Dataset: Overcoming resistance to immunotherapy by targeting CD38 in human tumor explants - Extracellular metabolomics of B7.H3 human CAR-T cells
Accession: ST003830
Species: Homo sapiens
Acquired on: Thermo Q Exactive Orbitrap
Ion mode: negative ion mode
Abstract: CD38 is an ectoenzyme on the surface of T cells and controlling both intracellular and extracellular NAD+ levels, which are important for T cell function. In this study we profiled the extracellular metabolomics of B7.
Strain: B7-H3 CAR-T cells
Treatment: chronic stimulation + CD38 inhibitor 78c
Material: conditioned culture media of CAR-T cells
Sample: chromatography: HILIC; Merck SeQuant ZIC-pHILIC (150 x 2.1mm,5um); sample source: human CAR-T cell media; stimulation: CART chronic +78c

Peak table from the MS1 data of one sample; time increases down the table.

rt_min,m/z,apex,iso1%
17.73,825.061,2.5e6,-
17.73,826.731,2.2e6,-
17.73,767.751,2.2e6,93
17.73,838.394,1.9e6,-
17.73,732.427,1.8e6,-
17.73,91.639,1.8e6,-
17.73,895.705,1.7e6,-
17.73,271.937,1.6e6,-
17.73,303.908,1.5e6,-
17.73,79.865,1.5e6,-
17.73,91.637,1.5e6,-
17.73,874.049,1.4e6,-
17.73,984.175,1.2e6,-
17.73,468.855,1.2e6,-
17.73,180.926,1.1e6,-
17.73,909.711,1.1e6,45
17.73,100.001,1.1e6,-
17.73,354.892,8.7e5,-
17.73,103.411,8.6e5,-
17.73,228.916,8.5e5,-
17.73,866.061,7.9e5,-
17.73,262.919,5.8e5,-
17.73,168.973,4.6e5,-
17.73,83.725,4.4e5,-
17.73,97.525,3.8e5,-
17.75,866.720,2.9e6,-
17.75,590.814,1.9e6,-
17.75,648.118,1.7e6,-
17.75,362.891,1.6e6,-
17.75,803.405,1.6e6,-
17.75,643.797,1.5e6,-
17.75,420.864,1.4e6,-
17.75,909.036,1.4e6,-
17.75,183.984,1.4e6,-
17.75,270.942,1.1e6,-
17.75,352.862,1.0e6,-
17.75,377.902,9.3e5,-
17.75,833.744,8.2e5,-
17.75,434.855,7.1e5,-
17.75,168.961,7.1e5,-
17.75,760.098,6.5e5,-
17.75,939.702,6.5e5,-
17.75,880.717,6.4e5,-
17.75,540.819,6.3e5,-
17.75,417.861,6.2e5,-
17.77,295.405,2.8e6,-
17.77,878.212,2.5e6,70
17.77,803.071,2.3e6,-
17.77,134.973,2.1e6,-
17.77,400.840,1.9e6,-
17.77,156.955,1.8e6,-
17.77,951.191,1.7e6,76
17.77,817.400,1.6e6,-
17.77,378.886,1.6e6,-
17.77,400.889,1.3e6,-
17.77,888.044,1.2e6,-
17.77,76.200,1.1e6,-
17.77,705.773,1.1e6,-
17.77,70.313,9.8e5,-
17.77,165.973,9.8e5,-
17.77,774.752,8.1e5,-
17.77,851.404,7.9e5,-
17.77,901.379,7.0e5,-
17.77,91.040,6.6e5,-
17.77,245.958,5.7e5,-
17.77,139.994,5.6e5,-
17.77,150.962,5.6e5,-
17.77,93.859,4.5e5,-
17.77,180.970,4.1e5,-
17.77,483.865,3.7e5,-
17.77,75.939,2.8e5,-
17.79,684.109,2.0e6,-
17.79,732.762,1.7e6,-
17.79,384.875,1.5e6,-
17.79,387.878,1.4e6,-
17.79,838.728,1.4e6,-
17.79,402.884,1.1e6,-
17.79,76.198,9.6e5,-
17.79,984.676,9.3e5,-
17.79,103.413,9.2e5,-
17.79,810.072,7.8e5,-
17.79,242.945,7.7e5,-
17.79,331.893,7.4e5,-
17.79,547.325,6.6e5,-
17.79,85.751,5.7e5,-
17.79,87.972,5.4e5,-
17.79,230.947,4.5e5,-
17.80,601.805,2.7e6,-
17.80,580.812,1.9e6,-
17.80,845.727,1.9e6,-
17.80,932.695,1.7e6,-
17.80,719.096,1.7e6,-
17.80,296.918,1.6e6,-
17.80,334.879,1.1e6,-
17.80,780.750,9.0e5,-
17.80,761.258,6.6e5,-
17.80,727.782,6.0e5,-
17.80,803.745,4.5e5,-
17.82,548.828,1.5e6,-
17.82,186.972,6.3e5,-
17.84,416.899,1.1e6,-
17.84,655.291,1.0e6,-
17.84,527.829,8.6e5,-
17.84,273.924,4.6e5,-
17.86,162.953,2.1e6,-
17.86,277.924,1.4e6,-
17.86,294.886,1.1e6,-
17.86,323.905,1.0e6,-
17.86,82.975,9.4e5,-
17.86,171.960,8.1e5,-
17.86,122.963,5.1e5,-
17.86,228.839,4.2e5,-
17.88,156.955,1.6e6,-
17.88,917.701,1.2e6,-
17.88,376.906,9.7e5,-
17.88,482.871,6.4e5,-
17.88,237.932,5.6e5,-
17.88,91.739,3.7e5,-
17.88,146.980,3.0e5,-
17.90,162.965,1.8e6,-
17.90,204.970,1.4e6,-
17.90,294.920,1.4e6,-
17.90,185.976,4.1e5,-
17.92,885.696,1.4e6,-
17.92,958.676,9.0e5,-
17.92,865.374,7.9e5,-
17.92,641.780,7.5e5,-
17.92,688.766,5.7e5,-
17.92,254.928,5.3e5,-
17.92,568.303,5.0e5,-
17.92,833.215,4.8e5,-
17.94,852.713,1.6e6,-
17.94,759.410,1.3e6,-
17.94,724.087,1.2e6,-
17.94,938.677,1.1e6,-
17.94,914.026,7.3e5,-
17.94,808.061,6.9e5,-
17.94,356.884,3.7e5,-
17.94,150.962,3.6e5,-
17.94,322.886,3.4e5,-
17.96,832.714,1.8e6,-
17.96,905.693,1.3e6,-
17.96,794.732,1.1e6,-
17.96,830.051,1.0e6,-
17.96,621.286,9.7e5,97
17.96,737.418,9.6e5,-
17.96,727.250,8.6e5,99
17.96,694.266,7.1e5,108
17.96,780.234,5.9e5,-
17.96,986.660,3.5e5,-
17.98,779.733,2.8e6,-
17.98,587.797,2.4e6,-
17.98,799.729,1.8e6,33
17.98,674.270,1.1e6,82
17.98,924.684,1.0e6,-
17.98,662.776,8.8e5,-
17.98,715.758,8.1e5,-
17.98,641.283,7.5e5,-
17.98,100.982,3.3e5,-
18.00,648.767,2.9e6,23
18.00,461.836,2.6e6,-
18.00,342.883,2.0e6,-
18.00,787.720,1.4e6,-
18.00,893.683,1.0e6,-
18.00,534.814,9.2e5,-
18.00,232.924,7.4e5,-
18.00,496.826,7.3e5,-
18.00,880.695,6.2e5,-
18.00,91.022,5.8e5,-
18.00,462.338,5.0e5,-
18.00,606.788,4.9e5,-
18.00,776.729,4.2e5,-
18.01,681.755,2.7e6,27
18.01,575.788,1.9e6,28
18.01,409.356,1.8e6,82
18.01,668.764,1.8e6,-
18.01,701.750,1.8e6,35
18.01,754.734,1.7e6,31
18.01,500.823,1.7e6,-
18.01,595.784,1.3e6,33
18.01,376.370,8.3e5,-
18.01,774.730,7.3e5,-
18.01,860.700,5.9e5,-
18.01,913.680,5.5e5,-
18.01,542.801,5.2e5,-
18.01,670.762,4.8e5,-
18.01,818.718,4.5e5,-
18.01,629.274,4.5e5,-
18.01,200.957,3.8e5,-
18.03,95.985,2.4e6,-
18.03,962.641,1.7e6,19
18.03,469.823,1.7e6,23
18.03,742.722,1.5e6,-
18.03,302.890,1.3e6,-
18.03,356.374,1.1e6,-
18.03,709.738,8.6e5,47
18.03,795.706,6.9e5,-
18.03,848.689,4.4e5,-
18.03,678.751,4.0e5,-
18.03,514.818,3.5e5,-
18.05,856.676,2.4e6,14
18.05,603.771,1.3e6,-
18.05,689.742,1.2e6,31
18.05,697.729,1.2e6,26
18.05,656.754,1.2e6,30
18.05,684.739,1.0e6,-
18.05,417.343,8.2e5,-
18.05,762.720,8.1e5,-
18.05,803.693,6.4e5,-
18.05,686.738,5.8e5,-
18.05,770.707,5.5e5,-
18.05,815.703,5.4e5,-
18.05,717.724,4.9e5,68
18.05,286.896,4.7e5,-
18.05,940.660,3.9e5,-
18.05,372.878,3.4e5,-
18.07,750.712,2.5e6,14
18.07,328.888,1.7e6,-
18.07,636.758,1.7e6,38
18.07,222.923,1.5e6,-
18.07,391.843,1.4e6,39
18.07,516.797,1.3e6,-
18.07,477.810,1.2e6,-
18.07,583.775,1.2e6,39
18.07,664.741,1.1e6,-
18.07,978.614,9.3e5,-
18.07,485.797,9.0e5,42
18.07,611.760,8.9e5,34
18.07,700.713,8.3e5,-
18.07,591.762,7.8e5,37
18.07,580.771,6.8e5,-
18.07,725.711,6.6e5,-
18.07,364.361,5.7e5,-
18.07,218.926,5.4e5,-
18.07,713.703,5.4e5,-
18.07,596.745,4.7e5,-
18.07,874.650,4.0e5,-
18.07,790.705,3.8e5,-
18.07,372.348,3.6e5,-
18.07,558.776,3.3e5,-
18.07,806.677,3.0e5,-
18.09,371.846,2.4e6,24
18.09,594.746,1.9e6,-
18.09,288.895,1.9e6,-
18.09,766.686,1.8e6,-
18.09,872.650,1.4e6,-
18.09,782.659,9.4e5,-
18.09,493.784,9.1e5,38
18.09,652.732,7.2e5,63
18.09,599.749,6.3e5,42
18.09,705.715,5.4e5,-
18.09,619.746,5.3e5,-
18.09,672.728,5.1e5,-
18.09,733.698,4.4e5,-
18.09,638.738,4.4e5,-
18.09,680.716,4.3e5,-
18.09,716.686,4.1e5,-
18.09,394.860,4.0e5,-
18.09,768.685,3.9e5,-
18.09,550.788,3.7e5,-
18.09,994.588,3.5e5,-
18.09,622.764,3.5e5,-
18.09,206.928,3.1e5,-
18.11,368.842,2.4e6,-
18.11,660.719,2.3e6,17
18.11,379.833,9.8e5,36
18.11,888.623,8.5e5,-
18.11,141.973,6.4e5,-
18.11,607.735,5.6e5,56
18.11,272.900,3.7e5,-
18.11,183.934,3.6e5,-
18.11,566.763,3.3e5,-
18.11,721.689,2.9e5,-
18.13,532.771,1.2e6,-
18.13,410.834,4.7e5,-
18.13,387.820,4.1e5,36
18.13,433.317,3.2e5,-
18.13,534.769,3.1e5,-
18.15,440.802,1.4e6,-
18.15,676.695,1.2e6,22
18.15,441.801,8.4e5,-
18.15,367.847,6.7e5,-
18.15,798.633,5.6e5,-
18.15,904.597,4.7e5,-
18.15,668.706,4.0e5,53
18.15,627.733,3.7e5,-
18.15,654.711,3.6e5,-
18.15,920.570,3.3e5,-
18.15,635.720,3.3e5,-
18.15,502.770,3.0e5,-
18.15,688.704,3.0e5,-
18.15,784.658,2.9e5,-
18.17,570.728,2.1e6,8
18.17,504.755,2.1e6,-
18.17,304.869,1.5e6,-
18.17,610.722,1.1e6,-
18.17,300.872,9.4e5,-
18.17,548.745,8.7e5,-
18.17,161.957,7.9e5,-
18.17,506.754,7.1e5,-
18.17,692.668,7.0e5,-
18.17,196.906,5.8e5,-
18.17,501.771,5.4e5,-
18.17,426.808,4.8e5,-
18.17,615.725,4.3e5,50
18.17,626.695,4.0e5,-
18.17,588.700,3.8e5,-
18.17,612.720,3.5e5,-
18.17,509.758,3.3e5,-
18.19,156.952,2.8e6,-
18.19,140.939,1.0e6,-
18.19,184.929,8.9e5,-
18.19,344.862,7.2e5,-
18.19,814.607,4.4e5,-
18.19,202.940,3.9e5,-
18.19,360.836,3.8e5,-
18.19,732.661,3.0e5,-
18.21,72.970,2.2e6,-
18.23,398.792,2.8e6,5
18.23,586.702,8.5e5,-
18.23,119.001,4.8e5,-
18.23,442.781,4.8e5,-
18.23,404.826,3.9e5,-
18.23,522.727,2.9e5,-
18.25,278.851,1.7e6,-
18.25,118.957,1.6e6,-
18.25,154.915,1.6e6,-
18.25,320.843,1.3e6,-
18.25,480.737,1.2e6,-
18.25,360.797,9.1e5,-
18.25,141.973,8.0e5,-
18.25,520.729,6.6e5,-
18.25,336.817,5.2e5,-
18.25,564.720,4.9e5,-
18.25,482.735,4.5e5,-
18.25,282.887,4.2e5,-
18.25,238.897,4.2e5,-
18.25,602.676,3.2e5,-
18.25,420.800,3.2e5,-
18.25,322.841,2.9e5,-
18.26,358.799,2.9e6,-
18.26,216.915,8.0e5,-
18.26,414.766,6.7e5,-
18.26,200.903,6.3e5,-
18.26,97.984,5.0e5,-
18.26,456.776,3.6e5,-
18.26,496.711,3.5e5,-
18.28,72.970,2.3e6,-
18.28,292.827,1.2e6,-
18.28,374.773,4.2e5,-
18.30,124.040,9.1e5,-
18.30,294.825,3.2e5,-
18.38,94.993,6.3e5,-
18.48,156.908,4.3e5,-
18.52,416.842,2.2e6,-
18.52,334.896,2.1e6,-
18.52,268.924,1.9e6,-
18.52,400.868,1.6e6,-
18.52,294.903,1.1e6,-
18.52,456.834,9.9e5,-
18.52,522.806,5.3e5,-
18.52,202.952,4.2e5,-
18.52,644.746,3.7e5,-
18.52,424.829,2.9e5,-
18.90,94.993,9.0e5,-
18.94,334.896,7.0e5,-
19.06,268.924,5.4e5,-
19.06,400.868,4.3e5,-
19.10,101.024,1.2e6,-
19.10,94.993,9.8e5,-
19.20,96.977,5.3e5,-
19.26,683.271,1.3e6,28
19.30,94.993,1.1e6,-
19.34,83.025,1.1e6,-
19.34,86.025,5.4e5,-
19.34,96.009,5.0e5,-
19.34,100.004,4.9e5,-
19.34,111.020,4.9e5,-
19.34,109.041,4.6e5,-
19.34,99.020,4.5e5,-
19.34,114.019,4.2e5,-
19.34,95.025,3.4e5,-
19.34,125.035,3.4e5,-
19.86,94.993,1.2e6,-
